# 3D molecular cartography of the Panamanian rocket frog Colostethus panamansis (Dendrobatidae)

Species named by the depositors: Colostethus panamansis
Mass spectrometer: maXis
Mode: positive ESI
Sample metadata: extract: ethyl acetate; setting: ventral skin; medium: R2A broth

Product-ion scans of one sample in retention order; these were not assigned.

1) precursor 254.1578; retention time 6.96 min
125.072 : 7 | 167.117 : 15 | 194.132 : 6 | 195.111 : 100 | 196.115 : 18 | 254.161 : 13.

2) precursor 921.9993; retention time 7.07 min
136.064 : 17 | 164.027 : 7 | 171.070 : 8 | 233.150 : 6 | 266.086 : 8 | 348.069 : 8 | 401.004 : 11 | 454.182 : 6 | 476.880 : 8 | 519.172 : 6 | 632.165 : 5 | 773.283 : 5 | 776.092 : 8 | 880.587 : 5 | 922.006 : 100.

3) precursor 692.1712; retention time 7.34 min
103.052 : 3 | 120.080 : 6 | 166.085 : 100 | 167.090 : 12 | 426.809 : 3 | 540.005 : 3 | 622.029 : 31.

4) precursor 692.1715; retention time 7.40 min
120.081 : 21 | 156.076 : 5 | 166.086 : 100 | 167.089 : 6 | 171.109 : 5 | 218.142 : 5 | 243.093 : 5 | 262.896 : 7 | 314.863 : 5 | 323.980 : 5 | 331.163 : 11 | 361.941 : 5 | 409.211 : 5 | 429.025 : 4 | 446.979 : 5 | 471.193 : 4 | 528.962 : 7 | 539.991 : 6 | 555.921 : 5 | 595.227 : 4 | 622.030 : 46 | 623.028 : 11.

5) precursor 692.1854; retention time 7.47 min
120.080 : 12 | 136.059 : 7 | 166.086 : 75 | 168.089 : 7 | 294.091 : 6 | 315.045 : 5 | 332.166 : 6 | 365.901 : 6 | 480.873 : 5 | 494.253 : 5 | 506.042 : 8 | 540.991 : 8 | 544.611 : 6 | 577.347 : 5 | 578.302 : 5 | 596.310 : 6 | 622.032 : 100 | 623.042 : 6 | 624.036 : 5 | 679.316 : 5.

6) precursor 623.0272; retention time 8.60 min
244.128 : 4 | 289.942 : 4 | 331.954 : 12 | 333.949 : 4 | 351.961 : 6 | 353.955 : 4 | 393.973 : 21 | 395.968 : 3 | 413.979 : 11 | 415.973 : 10 | 455.990 : 15 | 457.985 : 6 | 475.996 : 18 | 477.990 : 33 | 478.994 : 3 | 540.008 : 77 | 541.010 : 12 | 558.017 : 25 | 559.023 : 3 | 623.033 : 100.

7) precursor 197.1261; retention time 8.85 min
100.074 : 16 | 109.102 : 4 | 112.027 : 11 | 123.093 : 3 | 124.039 : 3 | 124.110 : 27 | 125.113 : 7 | 141.138 : 5 | 151.124 : 3 | 152.107 : 3 | 153.066 : 25 | 154.071 : 86 | 155.074 : 16 | 168.082 : 3 | 169.133 : 31 | 170.136 : 3 | 180.105 : 8 | 181.107 : 4 | 182.082 : 55 | 183.087 : 5 | 184.086 : 3 | 197.127 : 100.

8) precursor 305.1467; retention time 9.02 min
112.075 : 100 | 120.079 : 6 | 130.055 : 10 | 131.044 : 5 | 135.030 : 9 | 136.007 : 4 | 136.061 : 58 | 138.093 : 5 | 144.080 : 10 | 152.055 : 85 | 153.038 : 9 | 153.061 : 6 | 162.093 : 26 | 163.097 : 5 | 180.106 : 8 | 205.057 : 8 | 208.095 : 38 | 214.071 : 5 | 243.049 : 7 | 259.143 : 14 | 303.076 : 5 | 305.148 : 14.

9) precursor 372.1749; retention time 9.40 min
102.056 : 27 | 113.070 : 8 | 130.051 : 40 | 130.072 : 8 | 147.069 : 10 | 148.061 : 32 | 148.085 : 9 | 158.094 : 8 | 166.155 : 8 | 180.060 : 9 | 182.156 : 8 | 197.127 : 100 | 201.099 : 8 | 203.077 : 12 | 225.121 : 18 | 234.127 : 9 | 245.123 : 8 | 256.009 : 13 | 270.146 : 9 | 279.071 : 11 | 308.125 : 10 | 354.226 : 8.

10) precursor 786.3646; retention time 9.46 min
185.094 : 4 | 213.086 : 65 | 214.091 : 6 | 229.155 : 100 | 230.110 : 4 | 230.158 : 16 | 238.119 : 6 | 247.112 : 3 | 256.126 : 5 | 284.124 : 38 | 285.124 : 3 | 300.191 : 3 | 372.151 : 6 | 487.181 : 33 | 488.191 : 6 | 512.268 : 13 | 513.277 : 4 | 530.229 : 4 | 558.224 : 15 | 559.226 : 7.

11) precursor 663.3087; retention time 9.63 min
120.075 : 7 | 136.069 : 5 | 144.048 : 4 | 148.058 : 5 | 197.094 : 4 | 229.156 : 7 | 260.074 : 5 | 269.040 : 4 | 286.148 : 4 | 380.148 : 5 | 419.103 : 4 | 427.185 : 5 | 455.231 : 5 | 493.208 : 7 | 560.286 : 8 | 561.282 : 5 | 562.281 : 6 | 606.308 : 5 | 607.291 : 4 | 622.025 : 7 | 661.263 : 6 | 663.310 : 100.

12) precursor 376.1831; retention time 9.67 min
103.052 : 11 | 107.053 : 13 | 120.082 : 100 | 121.057 : 8 | 135.082 : 79 | 138.091 : 6 | 149.060 : 10 | 155.112 : 12 | 166.089 : 43 | 170.062 : 8 | 183.112 : 60 | 184.116 : 7 | 187.107 : 7 | 198.082 : 9 | 199.106 : 8 | 209.118 : 34 | 209.147 : 9 | 218.048 : 9 | 226.174 : 7 | 237.096 : 8 | 245.098 : 8 | 359.173 : 6.

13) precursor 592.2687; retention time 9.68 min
120.078 : 19 | 152.056 : 9 | 164.924 : 7 | 166.089 : 10 | 188.066 : 7 | 203.088 : 7 | 229.152 : 8 | 245.076 : 8 | 245.132 : 11 | 261.113 : 8 | 265.196 : 16 | 278.093 : 7 | 305.103 : 7 | 316.132 : 9 | 320.132 : 7 | 341.164 : 9 | 348.154 : 10 | 382.166 : 12 | 383.171 : 12 | 445.203 : 62 | 446.207 : 8 | 592.273 : 100.

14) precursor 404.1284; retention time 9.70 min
97.026 : 8 | 99.056 : 5 | 109.065 : 6 | 119.033 : 6 | 120.080 : 21 | 130.048 : 6 | 130.089 : 5 | 136.062 : 100 | 137.057 : 6 | 146.056 : 4 | 152.057 : 8 | 163.074 : 4 | 164.148 : 4 | 186.086 : 5 | 195.074 : 5 | 213.014 : 15 | 214.107 : 12 | 231.118 : 13 | 248.119 : 5 | 265.019 : 4 | 272.080 : 5 | 307.142 : 8.

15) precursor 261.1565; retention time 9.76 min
95.084 : 5 | 103.057 : 6 | 105.068 : 7 | 114.057 : 5 | 114.092 : 12 | 120.080 : 100 | 121.082 : 18 | 130.065 : 13 | 131.052 : 6 | 132.076 : 7 | 144.077 : 8 | 146.060 : 14 | 146.098 : 7 | 148.080 : 5 | 159.090 : 14 | 170.097 : 7 | 177.035 : 5 | 185.064 : 5 | 188.144 : 28 | 213.101 : 5 | 216.135 : 19 | 261.155 : 8.

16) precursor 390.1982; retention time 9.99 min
109.101 : 6 | 110.092 : 7 | 120.081 : 100 | 121.083 : 11 | 131.047 : 9 | 149.057 : 11 | 166.083 : 28 | 166.127 : 7 | 170.062 : 6 | 197.126 : 34 | 225.042 : 6 | 225.120 : 10 | 230.133 : 7 | 236.203 : 7 | 239.108 : 6 | 241.143 : 6 | 245.026 : 7 | 259.146 : 8 | 328.979 : 6 | 334.097 : 7 | 344.170 : 7 | 349.091 : 6.

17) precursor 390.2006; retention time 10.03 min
109.088 : 7 | 119.084 : 7 | 120.080 : 100 | 120.109 : 8 | 122.061 : 8 | 126.053 : 8 | 128.033 : 9 | 131.051 : 10 | 139.093 : 9 | 148.058 : 8 | 149.062 : 13 | 166.084 : 16 | 167.075 : 8 | 169.089 : 10 | 172.065 : 7 | 195.221 : 8 | 197.128 : 36 | 231.114 : 10 | 234.116 : 8 | 234.161 : 8 | 247.044 : 7 | 258.066 : 9.

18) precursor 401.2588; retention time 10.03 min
98.983 : 26 | 114.053 : 12 | 129.101 : 34 | 130.082 : 13 | 136.060 : 100 | 147.115 : 9 | 149.132 : 11 | 154.126 : 7 | 171.061 : 7 | 172.077 : 9 | 177.086 : 7 | 180.180 : 9 | 182.111 : 9 | 189.122 : 37 | 194.156 : 7 | 207.123 : 6 | 213.017 : 22 | 226.181 : 8 | 230.137 : 7 | 278.210 : 21 | 296.221 : 71 | 297.229 : 8.

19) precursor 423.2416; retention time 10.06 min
135.093 : 4 | 144.029 : 4 | 145.076 : 4 | 145.094 : 5 | 161.076 : 4 | 174.973 : 4 | 194.084 : 6 | 198.085 : 5 | 206.081 : 5 | 230.091 : 7 | 233.124 : 5 | 236.101 : 5 | 240.151 : 5 | 251.170 : 4 | 265.162 : 6 | 267.188 : 4 | 335.228 : 31 | 336.227 : 16 | 364.214 : 9 | 407.223 : 5 | 412.148 : 5 | 423.247 : 100.

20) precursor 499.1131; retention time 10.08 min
130.049 : 15 | 140.068 : 9 | 143.073 : 9 | 148.040 : 19 | 176.034 : 8 | 177.032 : 15 | 185.039 : 13 | 189.123 : 9 | 191.787 : 9 | 192.032 : 100 | 193.033 : 13 | 194.050 : 56 | 195.152 : 11 | 231.043 : 45 | 235.025 : 13 | 239.070 : 8 | 265.034 : 22 | 269.101 : 8 | 285.111 : 10 | 298.053 : 13 | 358.141 : 9 | 424.101 : 14.

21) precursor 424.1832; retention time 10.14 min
103.047 : 7 | 115.051 : 9 | 120.080 : 100 | 137.004 : 7 | 146.061 : 7 | 156.076 : 7 | 166.084 : 29 | 170.046 : 13 | 173.094 : 8 | 181.143 : 8 | 186.094 : 23 | 226.168 : 7 | 230.105 : 13 | 231.073 : 8 | 231.109 : 33 | 232.115 : 11 | 259.107 : 7 | 333.132 : 10 | 342.051 : 7 | 377.164 : 10 | 407.174 : 8 | 422.285 : 17.

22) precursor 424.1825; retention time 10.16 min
105.074 : 8 | 109.999 : 6 | 120.080 : 100 | 152.056 : 8 | 155.055 : 6 | 166.086 : 26 | 177.125 : 7 | 186.091 : 16 | 229.133 : 6 | 230.099 : 16 | 231.108 : 19 | 232.120 : 10 | 243.092 : 7 | 250.088 : 6 | 263.098 : 9 | 271.164 : 6 | 301.120 : 6 | 331.124 : 8 | 334.138 : 6 | 353.247 : 6 | 360.248 : 6 | 403.204 : 6.

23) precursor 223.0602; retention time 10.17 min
107.058 : 83 | 135.090 : 29 | 166.023 : 33 | 167.052 : 29 | 169.023 : 27 | 171.009 : 35 | 178.071 : 42 | 181.128 : 47 | 191.004 : 90 | 193.886 : 31 | 204.099 : 29 | 206.082 : 40 | 207.034 : 87 | 209.013 : 100 | 211.018 : 29 | 214.988 : 36.

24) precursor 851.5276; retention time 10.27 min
188.089 : 3 | 195.101 : 3 | 221.038 : 4 | 228.143 : 5 | 231.115 : 3 | 315.089 : 3 | 329.173 : 3 | 330.059 : 4 | 350.172 : 7 | 395.204 : 4 | 412.019 : 3 | 418.039 : 3 | 437.259 : 100 | 438.271 : 16 | 439.273 : 4 | 503.247 : 3 | 548.009 : 3 | 549.492 : 20 | 550.493 : 5 | 597.238 : 4 | 632.269 : 4 | 816.500 : 3.

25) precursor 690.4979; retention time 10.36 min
97.061 : 7 | 98.988 : 10 | 121.099 : 7 | 129.095 : 9 | 137.130 : 11 | 229.148 : 7 | 237.218 : 8 | 239.234 : 8 | 278.197 : 10 | 280.266 : 8 | 290.133 : 7 | 301.160 : 7 | 313.278 : 9 | 323.099 : 8 | 355.073 : 6 | 361.172 : 7 | 407.240 : 7 | 432.123 : 6 | 447.153 : 7 | 470.186 : 7 | 549.492 : 100 | 550.491 : 25.

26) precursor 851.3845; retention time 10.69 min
119.087 : 8 | 165.049 : 8 | 220.036 : 13 | 311.167 : 8 | 330.143 : 10 | 340.193 : 10 | 344.127 : 10 | 397.176 : 8 | 424.156 : 11 | 435.240 : 8 | 436.119 : 9 | 437.190 : 44 | 437.276 : 15 | 438.196 : 25 | 521.126 : 8 | 547.039 : 9 | 549.491 : 100 | 550.491 : 36 | 551.466 : 10 | 551.503 : 10 | 711.297 : 8 | 849.768 : 8.

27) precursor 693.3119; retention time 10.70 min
126.058 : 17 | 138.055 : 59 | 144.064 : 15 | 150.052 : 12 | 168.064 : 40 | 177.104 : 13 | 178.085 : 14 | 186.075 : 37 | 215.139 : 100 | 276.107 : 61 | 277.107 : 11 | 293.148 : 20 | 322.174 : 19 | 323.164 : 24 | 340.190 : 15 | 364.185 : 55 | 365.189 : 18 | 382.198 : 13 | 382.229 : 11 | 549.488 : 81 | 550.493 : 69 | 551.501 : 18.

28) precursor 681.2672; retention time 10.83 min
102.059 : 5 | 231.114 : 4 | 299.255 : 7 | 313.123 : 4 | 313.279 : 4 | 315.123 : 9 | 316.143 : 6 | 333.205 : 5 | 351.213 : 5 | 537.486 : 28 | 538.494 : 13 | 539.486 : 6 | 545.271 : 7 | 591.272 : 11 | 592.277 : 7 | 593.273 : 4 | 623.053 : 4 | 635.299 : 4 | 678.428 : 7 | 679.300 : 4 | 679.453 : 10 | 681.270 : 100.

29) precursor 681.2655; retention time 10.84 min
152.030 : 6 | 153.129 : 7 | 241.076 : 7 | 249.058 : 6 | 295.154 : 6 | 315.137 : 9 | 332.148 : 6 | 337.124 : 6 | 351.128 : 6 | 365.132 : 8 | 366.119 : 7 | 422.137 : 6 | 437.192 : 9 | 537.486 : 43 | 538.485 : 25 | 539.491 : 8 | 547.274 : 6 | 591.276 : 28 | 635.259 : 10 | 678.432 : 7 | 679.468 : 10 | 681.275 : 100.

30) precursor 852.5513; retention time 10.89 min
96.051 : 10 | 188.101 : 11 | 220.039 : 9 | 239.226 : 11 | 239.255 : 10 | 250.029 : 11 | 253.116 : 8 | 262.201 : 8 | 286.070 : 11 | 315.133 : 18 | 330.064 : 8 | 351.143 : 9 | 488.294 : 9 | 488.821 : 9 | 502.139 : 8 | 549.486 : 100 | 550.495 : 69 | 551.493 : 13 | 551.533 : 10 | 560.139 : 8 | 768.516 : 8 | 817.517 : 9.

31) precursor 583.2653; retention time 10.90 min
115.070 : 13 | 123.039 : 8 | 136.075 : 15 | 138.062 : 8 | 174.053 : 8 | 189.083 : 11 | 199.103 : 12 | 203.136 : 8 | 214.041 : 9 | 229.037 : 9 | 244.084 : 9 | 268.091 : 7 | 270.322 : 12 | 282.138 : 9 | 304.163 : 7 | 381.108 : 9 | 434.250 : 8 | 525.319 : 8 | 537.265 : 11 | 538.293 : 10 | 557.997 : 9 | 583.272 : 100.

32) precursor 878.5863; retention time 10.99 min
137.140 : 5 | 152.073 : 5 | 153.072 : 5 | 188.086 : 5 | 201.079 : 5 | 220.031 : 7 | 237.223 : 8 | 265.131 : 5 | 265.259 : 10 | 268.054 : 5 | 287.160 : 5 | 304.070 : 7 | 306.055 : 5 | 381.278 : 5 | 437.174 : 6 | 459.156 : 5 | 575.410 : 8 | 575.503 : 100 | 576.446 : 5 | 576.497 : 41 | 577.517 : 11 | 582.229 : 5.

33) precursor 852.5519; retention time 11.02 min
111.107 : 6 | 152.070 : 8 | 170.084 : 7 | 188.088 : 9 | 219.221 : 10 | 221.077 : 9 | 242.870 : 7 | 283.144 : 7 | 286.076 : 7 | 300.063 : 6 | 304.073 : 15 | 313.269 : 8 | 339.278 : 7 | 365.134 : 6 | 444.807 : 8 | 472.821 : 7 | 490.299 : 8 | 492.209 : 7 | 549.490 : 100 | 550.497 : 43 | 551.497 : 14 | 678.229 : 6.

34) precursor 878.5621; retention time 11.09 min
97.103 : 5 | 188.091 : 6 | 220.034 : 7 | 263.102 : 5 | 268.054 : 6 | 304.080 : 19 | 325.270 : 4 | 326.052 : 8 | 333.064 : 5 | 339.279 : 9 | 342.238 : 4 | 418.127 : 4 | 481.048 : 5 | 575.505 : 100 | 576.507 : 49 | 577.513 : 15 | 578.520 : 4 | 579.540 : 5 | 655.379 : 4 | 658.360 : 4 | 794.526 : 8 | 876.552 : 5.

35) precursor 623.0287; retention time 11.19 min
269.940 : 4 | 287.945 : 4 | 289.945 : 7 | 291.940 : 4 | 331.952 : 7 | 333.946 : 4 | 351.958 : 6 | 353.952 : 4 | 393.972 : 15 | 413.973 : 10 | 415.973 : 11 | 455.983 : 14 | 457.982 : 7 | 475.992 : 19 | 477.990 : 32 | 540.006 : 76 | 541.016 : 8 | 558.017 : 29 | 623.031 : 100.

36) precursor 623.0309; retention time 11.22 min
269.937 : 4 | 289.943 : 8 | 290.928 : 7 | 311.946 : 5 | 329.962 : 5 | 331.955 : 9 | 333.946 : 4 | 351.961 : 9 | 353.960 : 5 | 373.966 : 4 | 393.972 : 20 | 413.979 : 11 | 415.972 : 13 | 455.987 : 20 | 457.982 : 6 | 475.994 : 24 | 477.991 : 39 | 478.986 : 5 | 540.007 : 91 | 541.010 : 11 | 558.018 : 34 | 623.033 : 100.

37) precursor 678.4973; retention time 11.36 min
95.084 : 9 | 99.119 : 4 | 109.097 : 6 | 111.119 : 5 | 123.114 : 7 | 137.133 : 6 | 211.206 : 4 | 241.139 : 4 | 268.259 : 5 | 305.152 : 4 | 349.050 : 4 | 361.267 : 4 | 421.105 : 5 | 455.227 : 4 | 535.476 : 14 | 536.490 : 5 | 537.374 : 4 | 537.491 : 100 | 538.501 : 37 | 539.498 : 10 | 545.276 : 6 | 635.266 : 9.

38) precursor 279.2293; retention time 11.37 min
99.048 : 5 | 105.068 : 5 | 120.075 : 3 | 121.030 : 15 | 121.092 : 3 | 125.108 : 5 | 145.075 : 3 | 149.025 : 100 | 150.026 : 11 | 151.110 : 3 | 153.085 : 3 | 166.085 : 4 | 167.034 : 5 | 173.069 : 3 | 205.120 : 4 | 218.160 : 5 | 219.113 : 4 | 219.134 : 4 | 234.083 : 6 | 235.056 : 5 | 260.234 : 4 | 262.258 : 3.

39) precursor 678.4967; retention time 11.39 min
95.088 : 3 | 97.099 : 3 | 115.073 : 4 | 121.098 : 3 | 123.122 : 3 | 136.027 : 3 | 142.024 : 4 | 173.084 : 4 | 254.249 : 3 | 293.067 : 3 | 327.210 : 5 | 535.473 : 6 | 537.487 : 100 | 538.493 : 30 | 539.489 : 6.

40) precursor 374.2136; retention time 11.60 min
105.030 : 8 | 130.050 : 9 | 131.035 : 8 | 135.119 : 11 | 138.055 : 7 | 149.098 : 7 | 163.145 : 13 | 181.162 : 8 | 202.123 : 8 | 215.179 : 8 | 222.184 : 14 | 224.106 : 7 | 249.025 : 8 | 250.180 : 100 | 251.179 : 16 | 256.179 : 7 | 257.100 : 7 | 268.192 : 41 | 275.034 : 8 | 278.191 : 8 | 296.182 : 14 | 372.276 : 13.

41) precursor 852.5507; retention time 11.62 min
140.071 : 4 | 152.072 : 4 | 188.091 : 8 | 220.035 : 10 | 237.222 : 4 | 286.070 : 3 | 304.086 : 5 | 549.487 : 100 | 549.569 : 3 | 550.493 : 29 | 551.487 : 11 | 622.870 : 3 | 768.513 : 3.

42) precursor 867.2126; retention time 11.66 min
103.075 : 11 | 118.087 : 6 | 147.103 : 12 | 284.998 : 6 | 285.240 : 11 | 286.247 : 10 | 299.256 : 14 | 381.227 : 6 | 443.245 : 5 | 462.005 : 7 | 509.455 : 10 | 512.201 : 5 | 554.007 : 100 | 555.005 : 15 | 556.012 : 6 | 563.506 : 11 | 567.494 : 10 | 587.549 : 9 | 588.550 : 5 | 642.063 : 7 | 686.097 : 7 | 865.655 : 6.

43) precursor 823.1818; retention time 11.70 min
104.074 : 6 | 173.096 : 7 | 207.104 : 7 | 249.117 : 6 | 334.147 : 6 | 395.213 : 6 | 402.262 : 6 | 422.324 : 6 | 448.202 : 6 | 453.110 : 6 | 453.147 : 6 | 457.155 : 6 | 465.262 : 6 | 523.473 : 32 | 524.477 : 7 | 543.120 : 6 | 543.362 : 6 | 554.004 : 100 | 556.021 : 6 | 686.076 : 7 | 760.530 : 6 | 791.424 : 6.

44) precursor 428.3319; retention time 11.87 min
95.083 : 49 | 105.071 : 41 | 109.102 : 63 | 111.117 : 72 | 117.051 : 40 | 118.090 : 53 | 122.118 : 53 | 124.125 : 58 | 127.087 : 45 | 142.122 : 47 | 150.097 : 41 | 163.151 : 58 | 180.066 : 48 | 189.167 : 40 | 191.189 : 41 | 203.149 : 42 | 247.056 : 40 | 247.119 : 41 | 301.282 : 73 | 319.295 : 100 | 385.142 : 67 | 390.102 : 44.

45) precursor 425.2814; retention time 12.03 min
109.101 : 70 | 114.090 : 76 | 126.125 : 57 | 133.079 : 55 | 137.008 : 71 | 153.004 : 52 | 171.009 : 53 | 186.097 : 54 | 191.062 : 57 | 235.146 : 58 | 240.063 : 63 | 246.062 : 53 | 273.264 : 71 | 293.143 : 50 | 298.157 : 100 | 301.290 : 64 | 321.101 : 52 | 333.126 : 81 | 336.097 : 52 | 407.028 : 56 | 407.308 : 53 | 423.132 : 84.

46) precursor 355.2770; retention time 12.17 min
95.087 : 5 | 103.075 : 7 | 107.075 : 7 | 122.063 : 5 | 131.088 : 7 | 156.099 : 11 | 162.024 : 6 | 182.086 : 6 | 190.094 : 5 | 192.042 : 5 | 193.080 : 6 | 209.080 : 5 | 237.146 : 5 | 242.148 : 6 | 250.066 : 5 | 292.204 : 5 | 309.179 : 5 | 310.213 : 9 | 311.220 : 6 | 352.290 : 6 | 353.275 : 9 | 355.279 : 100.

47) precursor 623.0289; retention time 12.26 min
125.994 : 5 | 269.934 : 7 | 287.952 : 5 | 289.944 : 6 | 290.930 : 4 | 291.937 : 5 | 331.955 : 9 | 333.951 : 5 | 351.960 : 7 | 352.948 : 4 | 393.971 : 25 | 413.980 : 17 | 415.975 : 10 | 455.989 : 20 | 457.986 : 6 | 475.991 : 20 | 477.990 : 33 | 540.004 : 100 | 541.008 : 9 | 558.015 : 31 | 559.015 : 5 | 623.030 : 93.

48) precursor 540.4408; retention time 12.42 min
122.019 : 4 | 125.021 : 4 | 133.084 : 4 | 149.047 : 4 | 221.133 : 5 | 224.044 : 4 | 243.208 : 5 | 254.241 : 4 | 266.073 : 5 | 281.115 : 4 | 281.295 : 23 | 282.276 : 100 | 283.284 : 25 | 284.277 : 5 | 299.248 : 5 | 299.304 : 4 | 302.101 : 4 | 309.203 : 4 | 327.203 : 5 | 352.074 : 4 | 361.114 : 4 | 461.276 : 6.

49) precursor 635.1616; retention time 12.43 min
172.041 : 18 | 180.026 : 14 | 198.036 : 16 | 224.063 : 5 | 225.040 : 7 | 225.060 : 9 | 286.999 : 4 | 287.064 : 11 | 301.059 : 8 | 329.021 : 6 | 329.078 : 100 | 330.088 : 6 | 331.079 : 5 | 355.066 : 6 | 356.071 : 5 | 357.073 : 10 | 358.068 : 9 | 359.066 : 18 | 363.031 : 5 | 433.074 : 6 | 633.150 : 36 | 633.456 : 7.

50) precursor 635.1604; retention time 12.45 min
172.040 : 12 | 180.026 : 13 | 198.036 : 13 | 199.041 : 6 | 223.064 : 4 | 224.064 : 5 | 226.043 : 4 | 227.045 : 6 | 287.008 : 6 | 300.064 : 6 | 301.056 : 6 | 302.057 : 6 | 329.078 : 100 | 330.084 : 14 | 331.074 : 8 | 357.069 : 14 | 358.064 : 8 | 359.063 : 9 | 361.057 : 4 | 363.023 : 5 | 633.153 : 29 | 633.451 : 4.

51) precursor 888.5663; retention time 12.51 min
116.080 : 2 | 127.037 : 2 | 145.047 : 2 | 194.023 : 2 | 267.154 : 2 | 268.112 : 2 | 278.989 : 2 | 299.254 : 13 | 300.259 : 7 | 301.265 : 7 | 311.297 : 2 | 328.991 : 2 | 329.311 : 2 | 351.064 : 3 | 523.464 : 2 | 523.501 : 2 | 525.466 : 2 | 645.349 : 19 | 646.359 : 6 | 647.361 : 3 | 885.518 : 2 | 888.571 : 100.

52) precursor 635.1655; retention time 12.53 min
172.042 : 14 | 180.024 : 12 | 198.038 : 27 | 199.050 : 4 | 287.069 : 6 | 329.079 : 100 | 330.081 : 10 | 331.075 : 7.

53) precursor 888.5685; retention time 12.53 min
146.081 : 2 | 203.126 : 2 | 211.096 : 2 | 265.097 : 2 | 287.095 : 2 | 299.256 : 14 | 300.258 : 13 | 300.349 : 2 | 301.267 : 5 | 321.164 : 2 | 365.105 : 3 | 513.370 : 2 | 523.479 : 5 | 524.461 : 3 | 525.467 : 5 | 526.465 : 2 | 526.492 : 2 | 560.157 : 2 | 583.257 : 2 | 645.343 : 30 | 646.338 : 9 | 888.572 : 100.

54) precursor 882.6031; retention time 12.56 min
299.258 : 100 | 300.261 : 19 | 523.472 : 41 | 524.476 : 14.

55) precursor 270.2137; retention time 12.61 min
98.063 : 12 | 112.072 : 5 | 126.094 : 5 | 140.110 : 10 | 142.033 : 6 | 154.080 : 5 | 161.075 : 6 | 167.119 : 6 | 168.102 : 42 | 169.103 : 18 | 203.150 : 5 | 207.151 : 36 | 209.129 : 7 | 211.072 : 6 | 212.131 : 7 | 224.129 : 20 | 225.159 : 100 | 226.104 : 8 | 226.146 : 21 | 227.147 : 9 | 228.092 : 6 | 242.128 : 6.

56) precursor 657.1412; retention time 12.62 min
125.078 : 5 | 133.083 : 5 | 181.082 : 5 | 194.022 : 100 | 195.020 : 5 | 220.015 : 4 | 223.137 : 4 | 279.154 : 4 | 282.275 : 8 | 283.288 : 4 | 291.219 : 5 | 329.070 : 10 | 332.139 : 5 | 333.051 : 21 | 334.047 : 6 | 348.061 : 5 | 351.057 : 73 | 352.062 : 14 | 353.055 : 8 | 353.125 : 5 | 354.051 : 5 | 637.173 : 5.

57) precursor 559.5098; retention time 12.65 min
101.056 : 4 | 104.011 : 6 | 109.099 : 7 | 153.095 : 5 | 168.064 : 4 | 181.048 : 4 | 194.024 : 17 | 195.022 : 4 | 198.035 : 5 | 213.055 : 4 | 228.099 : 5 | 235.108 : 4 | 241.060 : 4 | 264.129 : 4 | 299.030 : 5 | 328.999 : 4 | 351.058 : 10 | 361.216 : 4 | 431.189 : 4 | 556.337 : 5 | 556.475 : 4 | 559.516 : 100.

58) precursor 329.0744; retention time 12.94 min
102.100 : 7 | 113.090 : 6 | 119.084 : 5 | 122.074 : 7 | 126.031 : 6 | 127.033 : 5 | 150.966 : 5 | 151.111 : 5 | 161.060 : 6 | 162.088 : 5 | 172.039 : 29 | 180.027 : 19 | 181.030 : 14 | 198.037 : 100 | 199.042 : 7 | 209.186 : 5 | 220.149 : 5 | 254.241 : 5 | 283.171 : 8 | 287.072 : 17 | 327.131 : 5 | 329.076 : 61.

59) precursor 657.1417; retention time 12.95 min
194.023 : 73 | 195.024 : 8 | 201.023 : 5 | 289.058 : 4 | 329.061 : 4 | 333.049 : 17 | 351.059 : 100 | 351.112 : 4 | 352.058 : 6 | 353.051 : 7.

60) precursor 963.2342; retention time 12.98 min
194.021 : 21 | 329.077 : 6 | 333.048 : 7 | 351.061 : 100 | 352.062 : 23 | 353.060 : 9 | 373.047 : 5 | 657.149 : 8.

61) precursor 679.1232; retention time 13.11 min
194.018 : 18 | 198.036 : 9 | 208.096 : 5 | 209.082 : 6 | 231.984 : 6 | 265.083 : 7 | 329.075 : 12 | 351.063 : 14 | 355.028 : 14 | 367.030 : 10 | 373.040 : 100 | 374.047 : 15 | 439.202 : 7 | 457.179 : 6 | 495.252 : 12 | 496.273 : 7 | 537.489 : 5 | 551.326 : 18 | 552.346 : 7 | 607.397 : 18 | 608.395 : 9 | 663.456 : 11.

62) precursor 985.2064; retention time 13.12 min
172.045 : 4 | 186.074 : 3 | 191.054 : 3 | 194.019 : 5 | 239.099 : 4 | 240.017 : 3 | 329.073 : 15 | 331.068 : 3 | 351.058 : 20 | 367.038 : 8 | 373.041 : 100 | 374.048 : 16 | 375.040 : 7 | 632.234 : 4 | 640.989 : 3 | 677.267 : 5 | 679.123 : 29 | 680.126 : 4 | 680.161 : 5 | 681.122 : 6 | 724.096 : 4.

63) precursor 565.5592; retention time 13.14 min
159.118 : 8 | 163.094 : 8 | 194.022 : 19 | 240.070 : 6 | 281.291 : 7 | 282.280 : 69 | 283.284 : 21 | 299.303 : 13 | 309.322 : 9 | 310.312 : 100 | 311.312 : 24 | 323.080 : 7 | 327.340 : 16 | 330.080 : 9 | 333.053 : 7 | 351.061 : 9 | 352.086 : 6 | 362.051 : 6 | 439.173 : 7 | 477.209 : 6 | 478.215 : 6 | 547.540 : 7.
